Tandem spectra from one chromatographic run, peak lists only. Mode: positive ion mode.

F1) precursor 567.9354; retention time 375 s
        mz  Rel. Int.
=====================
   567.939      10000
   566.389        169
   559.430        155
   558.933        201
   385.794        155
   385.292        548
   379.297        469
   378.962        738
   338.305        196
   257.198        334
   177.112        660
   133.085       1816
   129.101        877
   102.066        157

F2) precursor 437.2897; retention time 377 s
        mz  Rel. Int.
=====================
   437.293       6948
   415.304       3298
   379.297       4761
   378.962       7217
   372.231       2856
   279.171       3652
   245.133       2847
   156.101       6611
   142.086       4133
   133.086       4404
   129.103       4255
   128.106       6235
   118.068       4822
   100.111      10000

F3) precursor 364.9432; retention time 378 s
        mz  Rel. Int.
=====================
   363.297       1041
   362.793       1724
   357.297        815
   354.276       2236
   347.197        889
   244.212        782
   241.191       2152
   227.177       1014
   218.119       1112
   199.180       1851
   156.101       5142
   129.102       2593
   128.106       5493
   100.111      10000

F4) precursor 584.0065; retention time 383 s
        mz  Rel. Int.
=====================
   584.012       1379
   560.930        993
   412.328       2026
   379.297       1049
   378.960       1056
   374.960       1290
   374.291       1975
   354.276       2734
   340.259       1733
   304.154        997
   221.139       1294
   177.113       3823
   133.085      10000
   131.071       1019

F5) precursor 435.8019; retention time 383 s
        mz  Rel. Int.
=====================
   435.805       8350
   415.304       2612
   414.969       3188
   374.291       2391
   371.313       3167
   279.170       2163
   246.134       2214
   232.119       8867
   156.102       4209
   142.085       2056
   129.102       4280
   128.107       2751
   118.068       2859
   100.111      10000

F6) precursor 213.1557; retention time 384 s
        mz  Rel. Int.
=====================
   211.145        873
   155.071        775
   154.158       2018
   154.074       2423
   138.126       1353
   133.046       1464
   132.044      10000
   129.103       1968
   128.061        861
   115.054        886
   105.032       2386
    98.059       2976
    95.085       1710
    95.048        873

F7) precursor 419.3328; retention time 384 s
        mz  Rel. Int.
=====================
   419.336       6836
   371.312       2556
   368.291        699
   354.276       1536
   340.261        645
   241.191       1121
   227.176       2729
   224.164        681
   199.180       2212
   156.101       2167
   129.102        801
   128.107       1763
   101.114        574
   100.111      10000

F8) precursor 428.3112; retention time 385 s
        mz  Rel. Int.
=====================
   428.315       2695
   372.232       1904
   369.784        638
   357.297       1785
   259.148        980
   245.132        748
   231.153       1135
   156.101       2056
   142.086       1331
   128.106       2405
   118.068        750
   114.090       1084
   101.114        660
   100.111      10000

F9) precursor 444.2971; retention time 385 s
        mz  Rel. Int.
=====================
   444.301       2142
   385.770       1537
   372.232       1505
   371.314        815
   357.297       1710
   259.148       1740
   246.134        818
   231.152       1085
   156.102       2573
   142.086       1003
   129.102       1257
   128.106       2654
   118.068        846
   100.111      10000

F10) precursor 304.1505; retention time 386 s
        mz  Rel. Int.
=====================
   205.133        722
   174.090       1021
   165.103        697
   157.064       1625
   148.075       1288
   133.064       2307
   132.080       1116
   131.085        989
   129.102       3669
   129.069      10000
   128.062        865
   120.081       1428
   115.054       1338
    95.084       1351

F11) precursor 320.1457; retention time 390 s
        mz  Rel. Int.
=====================
   208.097        465
   173.060       1040
   149.059        488
   148.075        619
   145.064       2358
   132.052        857
   131.049      10000
   129.101        786
   129.069        602
   107.048       1343

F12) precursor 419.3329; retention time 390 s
        mz  Rel. Int.
=====================
   419.336       1780
   357.297       1056
   355.279        656
   354.275       3154
   241.191        911
   227.176       1168
   213.196        602
   199.180       1273
   156.101       2856
   142.086        405
   128.106       2482
   114.091        484
   101.114        716
   100.111      10000

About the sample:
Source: Photorhabdus or Xenorhabdus
MS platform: impact
Preparation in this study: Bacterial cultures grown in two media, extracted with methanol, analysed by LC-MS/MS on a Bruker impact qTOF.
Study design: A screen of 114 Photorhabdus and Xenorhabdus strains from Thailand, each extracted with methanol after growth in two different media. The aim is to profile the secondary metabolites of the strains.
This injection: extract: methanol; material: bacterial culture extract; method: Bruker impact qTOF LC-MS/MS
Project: PhotoXeno Thai screen
Keywords: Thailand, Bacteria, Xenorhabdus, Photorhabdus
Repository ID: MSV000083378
